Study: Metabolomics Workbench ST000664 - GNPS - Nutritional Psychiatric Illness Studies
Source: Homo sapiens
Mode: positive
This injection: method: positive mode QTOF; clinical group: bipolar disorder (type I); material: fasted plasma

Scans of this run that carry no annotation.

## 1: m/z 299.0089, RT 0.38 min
strong (>30%): 135.004 217.017 239.000
medium (5-30%): 130.938 186.999 217.084 217.109 271.143 299.007
weak (<5%): 239.116

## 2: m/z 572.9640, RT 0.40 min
strong (>30%): 186.992 244.953 260.931 268.999 276.902 292.874 294.871 294.928 392.901 408.958 474.845 475.062 490.963 572.959
medium (5-30%): 112.898 114.899 136.939 144.934 168.952 326.909 392.915 393.093 408.933 409.067 474.055 475.090 491.171 513.061

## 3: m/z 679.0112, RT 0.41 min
strong (>30%): 268.996 433.005 515.005 580.892
medium (5-30%): 112.896 136.941 138.943 186.994 218.944 276.903 284.980 300.945 316.923 316.934 318.915 400.905 456.880 458.091 482.912 496.902 498.882 514.849 514.872 514.886 522.908 578.918 597.002 618.833

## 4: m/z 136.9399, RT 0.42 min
strong (>30%): 136.944
medium (5-30%): 65.040 82.067 92.052 109.078 120.048 122.049
weak (<5%): 65.047 67.046 67.061 83.040 109.070

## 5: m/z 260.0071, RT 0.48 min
strong (>30%): 98.976 260.009
medium (5-30%): 140.002 158.997
weak (<5%): 98.096 153.016 156.137 159.036 160.957 161.132 162.968 167.018 168.022 175.969 177.005 183.109 189.985 190.972 200.022 200.055 207.132 214.974 215.975 225.112 225.154 225.189

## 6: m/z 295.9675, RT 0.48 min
strong (>30%): 59.062 149.022 156.141 195.039 238.122 295.965
medium (5-30%): 59.071 85.030 88.076 116.969 133.069 184.020 196.035 210.032 210.046 237.078 279.169

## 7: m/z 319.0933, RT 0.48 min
strong (>30%): 319.092
medium (5-30%): 160.900 184.113 225.089 236.949 261.015 277.993 301.183
weak (<5%): 59.065 85.038 95.086 107.083 144.928 236.933 237.085 237.094 283.200

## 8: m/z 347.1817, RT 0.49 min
strong (>30%): 347.181
medium (5-30%): 59.065 116.126 195.034 243.009 285.021 289.116 302.962 303.026
weak (<5%): 130.000 136.974 143.011 171.021 172.983 181.010 185.042 189.089 197.046 199.026 214.954 283.101 286.953 287.008 302.034

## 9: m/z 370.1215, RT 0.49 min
strong (>30%): 322.153 370.120
medium (5-30%): 210.037 221.107 227.062 253.078 290.130
weak (<5%): 156.071 178.064 183.028 194.095 198.037 209.027 219.092 226.032 239.064 247.123 254.062 279.105 294.110 304.149 308.122 310.101 312.116 326.096 328.110 338.094 352.116

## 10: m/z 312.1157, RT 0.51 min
strong (>30%): 221.107 312.115
medium (5-30%): 178.065 195.088 210.037 227.061 264.150 269.059
weak (<5%): 86.063 118.086 151.055 165.060 183.023 183.065 193.068 198.037 210.122 212.031 226.033 253.079 253.143 264.121 277.178 295.185

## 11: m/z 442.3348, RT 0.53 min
strong (>30%): 425.307 442.337
medium (5-30%): 59.052 117.092 175.132 233.173 384.141
weak (<5%): 384.118

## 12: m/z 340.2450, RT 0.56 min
strong (>30%): 221.108 253.078 340.244
medium (5-30%): 210.035 247.122 279.098 287.191 323.129 323.242
weak (<5%): 209.030 305.210

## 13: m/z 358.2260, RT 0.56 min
strong (>30%): 358.227
medium (5-30%): 256.965 341.091 342.195 343.204
weak (<5%): 98.974 152.058 165.071 197.086 221.105 227.129 228.094 256.109 274.973 284.141 298.128 314.181 315.181 316.132 316.158 323.263 341.305

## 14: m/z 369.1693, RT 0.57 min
strong (>30%): 105.072 311.093 352.222 369.175
medium (5-30%): 59.066 119.052 218.896 295.227 323.003 334.240
weak (<5%): 268.050 352.248

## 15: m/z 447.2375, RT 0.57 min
strong (>30%): 59.063 447.236
medium (5-30%): 195.035 273.214 430.185 430.199
weak (<5%): 60.061 60.067 105.074 119.087 255.205 310.129 389.067 393.289 411.281 412.172 429.023 429.324 443.223

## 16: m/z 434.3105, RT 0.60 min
strong (>30%): 119.086 417.217 434.310
medium (5-30%): 59.063 120.089 121.092 135.081 136.084 283.144
weak (<5%): 137.087 282.140

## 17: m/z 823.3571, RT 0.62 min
strong (>30%): 437.191
medium (5-30%): 409.160 823.364

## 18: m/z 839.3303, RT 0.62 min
strong (>30%): 453.166
medium (5-30%): 425.134 839.341

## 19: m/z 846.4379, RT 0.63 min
strong (>30%): 415.210 432.236
medium (5-30%): 119.086 281.138 846.438

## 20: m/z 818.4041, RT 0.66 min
strong (>30%): 415.210 432.236
medium (5-30%): 119.086 281.140 387.179 404.205 818.408

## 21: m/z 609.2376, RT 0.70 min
strong (>30%): 195.036 609.238
medium (5-30%): 116.968

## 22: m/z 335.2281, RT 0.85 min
strong (>30%): 59.062 335.233
medium (5-30%): 256.963

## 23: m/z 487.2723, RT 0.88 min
strong (>30%): 487.279
medium (5-30%): 59.062 427.006
weak (<5%): 73.078 100.113 195.044 232.983 250.998 320.914 383.975 416.315 427.135 427.213 443.325 445.025 451.364 469.318 469.342 470.202

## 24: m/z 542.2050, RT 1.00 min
strong (>30%): 184.073 469.118 525.178
medium (5-30%): 104.107 413.055 524.315 542.206
weak (<5%): 337.020

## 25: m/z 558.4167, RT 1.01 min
strong (>30%): 558.418
medium (5-30%): 133.085 438.195 498.205 498.232 541.260 541.390
weak (<5%): 59.052 89.060 100.114 119.084 144.102 171.177 175.106 177.113 221.138 295.229 364.076 365.284 415.257 437.183 451.234 475.008 487.391 498.268 523.369 523.436 541.364

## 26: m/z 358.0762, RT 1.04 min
strong (>30%): 210.036 341.093 358.077
medium (5-30%): 183.024 209.028 256.964 299.163 322.099

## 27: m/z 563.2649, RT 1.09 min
strong (>30%): 59.062 195.035 503.298
medium (5-30%): 116.969 317.173 369.132 441.298 443.229 483.406 503.130 503.168 503.226 546.357 546.377
weak (<5%): 459.173 466.381 480.974 503.324

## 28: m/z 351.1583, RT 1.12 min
strong (>30%): 193.065 277.086
medium (5-30%): 59.063 215.089 231.080 232.979 250.994 259.072 293.026 319.220 333.279 351.158
weak (<5%): 148.901 149.021

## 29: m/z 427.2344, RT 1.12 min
strong (>30%): 59.063 427.235
weak (<5%): 232.984 367.068 367.235 409.314

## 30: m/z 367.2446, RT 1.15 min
strong (>30%): 367.244
medium (5-30%): 266.160 309.043 340.076 350.274
weak (<5%): 59.060 59.067 116.965 149.022 280.099 292.107 309.030 331.253 332.269
